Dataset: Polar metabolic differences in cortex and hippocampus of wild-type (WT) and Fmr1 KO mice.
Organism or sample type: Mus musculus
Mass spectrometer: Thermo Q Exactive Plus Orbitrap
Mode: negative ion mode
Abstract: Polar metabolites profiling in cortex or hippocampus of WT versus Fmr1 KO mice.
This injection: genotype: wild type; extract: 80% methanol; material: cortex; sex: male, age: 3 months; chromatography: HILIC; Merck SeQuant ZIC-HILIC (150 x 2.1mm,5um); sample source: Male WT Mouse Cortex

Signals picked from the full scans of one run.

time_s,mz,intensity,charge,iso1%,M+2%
474,191.019,1.0e6,-,-,-
474,270.946,4.1e5,-,-,-
474,226.996,8.7e6,1,7,34
474,617.205,4.6e5,1,24,8
474,272.944,4.1e5,1,8,-
475,87.007,7.7e5,1,5,-
475,76.969,7.1e5,-,-,-
477,88.039,7.4e6,-,-,-
477,226.012,8.2e5,-,-,-
477,111.008,7.3e5,1,7,-
477,275.054,7.1e5,1,10,32
477,655.163,1.1e6,1,27,6
478,197.807,1.9e6,-,-,-
478,195.810,1.6e6,-,-,-
478,160.841,1.3e6,-,-,-
478,162.838,1.3e6,-,-,-
478,118.050,1.3e6,1,4,-
478,199.804,1.1e6,-,-,-
478,185.012,4.6e5,-,-,-
478,164.835,4.1e5,-,-,-
479,89.023,5.8e6,-,-,-
479,382.551,6.5e5,2,32,-
479,766.109,4.7e5,1,27,-
481,171.006,5.8e6,-,-,-
481,242.080,2.7e6,1,8,2
481,292.072,1.4e6,-,-,-
481,263.071,3.8e5,1,10,-
482,88.039,2.1e7,-,-,-
482,89.023,7.1e6,-,-,-
482,318.096,1.9e6,1,10,3
482,197.021,1.5e6,-,-,-
482,118.050,1.2e6,-,-,-
482,78.958,6.8e5,-,-,-
482,102.055,5.2e5,-,-,-
482,424.033,7.0e5,1,13,-
484,346.056,6.4e7,-,-,-
484,693.120,3.0e6,1,25,6
484,256.096,1.8e6,1,9,2
484,603.159,1.4e6,1,20,5
484,294.070,5.0e5,1,11,-
484,134.046,3.9e5,-,-,-
485,106.040,6.5e5,-,-,-
485,145.061,4.9e5,-,-,-
485,662.103,1.8e6,1,24,-
486,347.059,6.8e6,1,17,2
486,540.054,2.8e6,1,18,-
486,154.061,1.1e6,1,8,-
486,346.034,4.2e5,-,-,-
486,166.038,4.0e5,-,-,-
488,202.071,5.5e5,1,10,-
489,88.039,4.7e7,-,-,-
489,387.165,3.8e6,1,13,2
491,208.985,1.5e6,1,7,34
491,128.034,9.3e5,-,-,-
491,127.050,8.9e5,-,-,-
492,130.061,1.5e7,1,4,1
492,165.040,1.3e6,1,5,-
494,88.039,4.8e7,1,0,-
494,142.998,4.1e6,1,6,-
494,89.042,1.6e6,1,13,-
494,129.018,9.2e5,-,-,-
494,793.173,6.7e5,-,-,-
494,283.114,6.3e5,-,-,-
494,261.132,4.6e5,1,10,-
495,106.040,9.9e5,-,-,-
495,147.029,5.8e5,1,5,-
495,181.028,4.5e5,-,-,-
495,231.098,3.5e5,-,-,-
496,93.033,1.5e6,-,-,-
496,218.067,1.2e6,1,10,-
498,144.066,3.8e5,-,-,-
498,298.113,3.5e5,1,9,-
498,319.078,5.8e5,1,13,-
499,112.050,3.4e6,-,-,-
499,195.050,2.4e6,1,7,-
499,129.018,8.8e5,-,-,-
500,231.062,1.1e6,-,-,-
500,333.050,6.6e5,1,11,3
501,145.061,5.8e7,1,0,1
501,188.056,9.6e6,1,8,1
501,127.050,6.5e6,1,6,2
501,128.034,4.4e6,-,-,-
501,146.064,3.4e6,1,2,-
501,115.002,6.4e5,-,-,-
501,109.039,4.9e5,-,-,-
501,146.058,4.5e5,-,-,-
502,471.071,4.1e6,1,14,4
502,144.066,4.3e5,-,-,-
502,170.045,4.0e5,-,-,-
502,167.043,3.4e5,-,-,-
502,261.073,4.8e5,1,12,-
503,79.956,4.4e6,-,-,-
503,161.045,1.6e6,-,-,-
503,87.007,1.6e6,-,-,-
505,93.033,1.4e6,1,9,-
506,131.045,5.5e5,-,-,-
506,200.056,5.2e5,-,-,-
506,121.028,4.4e5,-,-,-
506,375.038,3.7e5,-,-,-
508,94.979,2.3e6,-,-,-
